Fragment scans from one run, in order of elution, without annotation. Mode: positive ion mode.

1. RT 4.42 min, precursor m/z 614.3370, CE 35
(422.970,14) (477.979,11) (510.071,20) (523.808,74) (525.895,16) (539.632,46) (541.195,18) (552.031,12) (554.703,11) (567.720,24) (568.810,18) (569.911,23) (571.853,11) (572.726,43) (573.799,15) (580.017,10) (580.879,11) (583.757,11) (585.865,13) (587.082,13) (591.495,26) (595.610,82) (596.596,100) (598.968,31) (599.917,22) (604.532,22) (605.447,49) (606.658,26)

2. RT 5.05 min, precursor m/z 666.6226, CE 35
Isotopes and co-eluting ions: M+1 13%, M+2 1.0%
(217.217,18) (240.220,22) (262.186,14) (353.234,15) (370.914,20) (383.360,18) (408.314,17) (455.157,17) (503.846,22) (526.519,19) (548.422,15) (577.167,26) (601.674,28) (614.444,15) (619.749,38) (620.382,30) (621.976,20) (622.982,41) (624.078,18) (629.378,14) (636.908,17) (642.692,42) (645.539,79) (648.360,19) (649.303,100) (653.857,18) (655.101,24) (657.144,17)

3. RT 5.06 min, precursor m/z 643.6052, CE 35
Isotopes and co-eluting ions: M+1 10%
(243.758,22) (276.931,22) (314.258,27) (389.766,34) (392.039,30) (482.363,19) (497.106,34) (549.150,24) (557.349,27) (559.764,22) (570.251,20) (582.917,34) (585.483,43) (588.517,25) (589.500,23) (591.933,20) (598.097,23) (602.346,29) (607.705,37) (616.936,46) (620.583,25) (625.300,100) (626.263,25) (628.222,69) (629.600,59) (633.727,57) (634.616,38) (640.149,25)

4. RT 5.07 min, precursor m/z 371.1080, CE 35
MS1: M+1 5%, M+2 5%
(132.962,18) (176.987,13) (208.945,3) (211.226,6) (220.993,5) (226.129,4) (229.256,6) (264.912,14) (299.045,6) (309.170,9) (315.210,7) (324.388,9) (325.220,11) (327.211,13) (328.386,11) (329.802,25) (335.380,4) (341.282,6) (342.406,17) (343.239,19) (347.339,6) (348.144,10) (348.803,6) (350.406,19) (352.298,19) (353.328,43) (355.212,100) (362.384,9)

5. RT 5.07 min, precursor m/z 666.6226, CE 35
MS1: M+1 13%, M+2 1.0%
(324.319,35) (371.935,21) (429.417,19) (499.667,29) (518.848,23) (519.803,40) (522.363,23) (528.314,40) (570.979,85) (586.218,19) (595.202,69) (606.525,47) (617.357,79) (621.457,23) (622.134,37) (624.787,37) (630.152,79) (631.934,90) (635.369,53) (636.500,46) (639.495,100) (640.810,19) (648.768,93) (649.736,21) (651.278,70) (654.779,50) (655.837,25) (657.791,35)

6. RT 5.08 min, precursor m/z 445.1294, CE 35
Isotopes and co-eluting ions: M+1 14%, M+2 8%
(135.978,4) (208.951,6) (217.206,6) (232.139,4) (257.154,6) (315.229,5) (328.364,6) (341.260,10) (369.403,4) (372.040,3) (373.250,6) (383.195,7) (392.134,7) (398.390,7) (399.270,9) (400.084,4) (401.999,10) (403.327,9) (403.961,4) (408.328,10) (416.442,3) (421.293,10) (422.326,14) (426.454,19) (427.383,50) (429.195,100) (435.317,7) (442.759,6)

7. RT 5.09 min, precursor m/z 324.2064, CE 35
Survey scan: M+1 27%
(212.184,4) (268.179,100)

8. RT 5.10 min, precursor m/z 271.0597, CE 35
(89.046,6) (117.058,4) (118.987,7) (121.098,9) (133.138,5) (145.073,27) (146.107,4) (153.047,100) (154.121,8) (163.014,6) (164.923,15) (186.982,10) (190.928,5) (203.031,12) (211.212,17) (214.146,7) (215.040,6) (224.986,40) (229.097,46) (229.982,42) (239.093,5) (240.105,5) (243.209,24) (250.286,13) (252.072,9) (253.229,47) (254.129,6) (256.310,4)

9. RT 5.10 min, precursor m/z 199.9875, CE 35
(158.863,100)

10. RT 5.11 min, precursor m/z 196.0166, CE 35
(138.070,27) (139.157,5) (152.010,5) (154.954,100) (177.040,3) (178.040,9)

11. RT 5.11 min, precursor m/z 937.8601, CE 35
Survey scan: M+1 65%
(330.375,14) (417.302,48) (431.213,12) (434.124,37) (435.372,33) (487.528,76) (685.734,100) (728.047,44) (803.294,37) (833.681,19) (902.427,19) (912.759,11) (914.749,91) (923.562,39)

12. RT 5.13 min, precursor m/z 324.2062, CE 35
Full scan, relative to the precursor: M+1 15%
(212.127,3) (268.157,100)

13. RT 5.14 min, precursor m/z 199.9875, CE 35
(158.868,100)

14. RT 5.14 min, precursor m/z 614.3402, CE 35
(417.376,37) (455.467,15) (463.020,59) (463.985,24) (479.142,10) (524.404,78) (539.658,47) (555.614,15) (568.422,29) (572.507,23) (596.148,100) (597.757,24)

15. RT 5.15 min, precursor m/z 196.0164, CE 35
(124.034,4) (137.999,29) (138.995,5) (152.050,3) (154.983,100) (167.940,4) (172.918,4) (177.075,3) (178.065,12)

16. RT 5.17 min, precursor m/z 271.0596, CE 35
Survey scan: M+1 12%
(96.917,3) (109.082,7) (119.007,11) (121.019,5) (144.998,13) (146.975,8) (153.021,100) (156.996,3) (160.818,7) (163.116,6) (165.095,11) (185.177,4) (187.106,4) (189.223,5) (200.981,4) (203.044,13) (209.056,4) (211.075,17) (217.126,4) (225.031,11) (227.076,5) (228.982,39) (229.965,32) (238.797,3) (241.206,3) (243.041,30) (253.194,39) (256.280,13)

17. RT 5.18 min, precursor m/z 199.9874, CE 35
(158.860,100)

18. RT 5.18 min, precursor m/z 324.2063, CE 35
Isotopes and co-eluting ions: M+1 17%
(268.172,63) (269.174,100) (296.965,4) (307.095,4)

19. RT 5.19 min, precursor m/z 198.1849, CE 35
(66.936,8) (68.994,35) (72.087,16) (78.935,19) (80.952,44) (82.037,6) (83.077,73) (86.058,16) (92.930,30) (95.072,27) (97.009,63) (100.044,20) (107.044,38) (109.050,10) (111.087,22) (113.962,38) (121.107,27) (122.969,5) (124.046,7) (125.088,15) (128.098,25) (135.068,9) (136.861,4) (139.123,7) (142.015,8) (157.007,100) (163.208,9) (180.006,46)

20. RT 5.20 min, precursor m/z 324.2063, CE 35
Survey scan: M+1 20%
(268.129,100)

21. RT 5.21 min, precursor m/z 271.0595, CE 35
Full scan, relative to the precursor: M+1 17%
(119.044,12) (133.048,5) (145.097,21) (147.174,8) (148.949,6) (153.028,100) (153.982,12) (158.094,9) (161.086,5) (165.046,5) (172.989,8) (175.085,6) (186.986,5) (197.194,8) (203.071,37) (210.998,15) (214.080,9) (215.164,5) (224.095,6) (225.183,21) (229.046,44) (230.024,24) (239.044,11) (242.157,8) (243.130,24) (247.923,6) (251.985,13) (253.183,75)

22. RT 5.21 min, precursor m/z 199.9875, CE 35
(158.870,100)

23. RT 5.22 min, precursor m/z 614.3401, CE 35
(224.017,16) (254.182,9) (262.991,11) (275.186,10) (281.237,31) (288.009,23) (300.768,29) (353.212,11) (402.057,5) (463.508,11) (526.869,13) (531.967,7) (535.831,13) (552.586,10) (558.729,38) (567.982,49) (581.750,8) (587.213,12) (595.578,12) (596.406,100) (597.413,97) (600.743,24) (605.734,48) (609.934,16)

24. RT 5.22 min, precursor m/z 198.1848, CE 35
(67.001,9) (69.027,26) (70.886,8) (72.091,7) (78.978,18) (81.050,38) (82.982,63) (85.997,10) (93.042,33) (95.017,27) (97.062,72) (100.085,26) (106.977,45) (108.990,9) (110.053,8) (111.036,24) (113.986,24) (121.035,41) (124.081,8) (125.135,15) (128.128,22) (135.122,8) (139.031,7) (156.003,15) (157.016,100) (163.072,10) (170.079,9) (180.003,53)

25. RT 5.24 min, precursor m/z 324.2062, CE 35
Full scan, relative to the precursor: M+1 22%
(212.117,3) (268.149,100)

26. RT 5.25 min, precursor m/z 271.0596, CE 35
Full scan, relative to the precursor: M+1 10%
(119.122,8) (121.139,5) (125.115,4) (127.099,3) (132.916,5) (145.069,16) (147.068,11) (152.923,100) (155.199,7) (161.204,5) (163.102,16) (165.197,10) (171.189,7) (175.117,4) (203.139,13) (209.024,10) (210.955,6) (215.221,5) (225.186,38) (229.077,69) (230.207,17) (241.114,13) (242.066,5) (243.116,40) (253.114,68) (256.258,5)

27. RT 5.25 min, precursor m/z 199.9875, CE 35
(158.876,100)

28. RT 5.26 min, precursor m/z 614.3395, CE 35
(232.099,33) (242.952,25) (287.146,13) (288.080,68) (392.174,51) (415.159,30) (477.781,12) (494.730,23) (509.306,32) (514.004,26) (521.101,43) (531.327,69) (534.973,29) (551.120,47) (555.115,12) (567.475,60) (569.237,14) (572.880,60) (573.657,41) (577.729,26) (586.877,13) (588.286,13) (590.474,13) (593.647,79) (596.088,100) (596.707,30) (597.457,25) (612.514,35)

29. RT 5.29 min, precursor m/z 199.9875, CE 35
(158.836,100)

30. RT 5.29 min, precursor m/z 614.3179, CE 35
(177.099,6) (276.956,6) (287.216,17) (438.876,21) (482.175,12) (485.863,12) (521.578,6) (531.800,21) (535.731,9) (562.037,4) (567.103,8) (567.762,18) (568.932,4) (569.748,6) (572.341,17) (572.961,19) (577.684,8) (596.209,15) (597.401,100)

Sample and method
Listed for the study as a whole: Petroselinum crispum, blank sample
Mass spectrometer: LTQ-FT (Thermo Fisher Scientific)
Run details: treatment: cultivation shelf grown, 15N labeled; tissue: shoot; organism: Petroselinum crispum; cultivar: Paramount
Title: LC-MS analysis of parsley
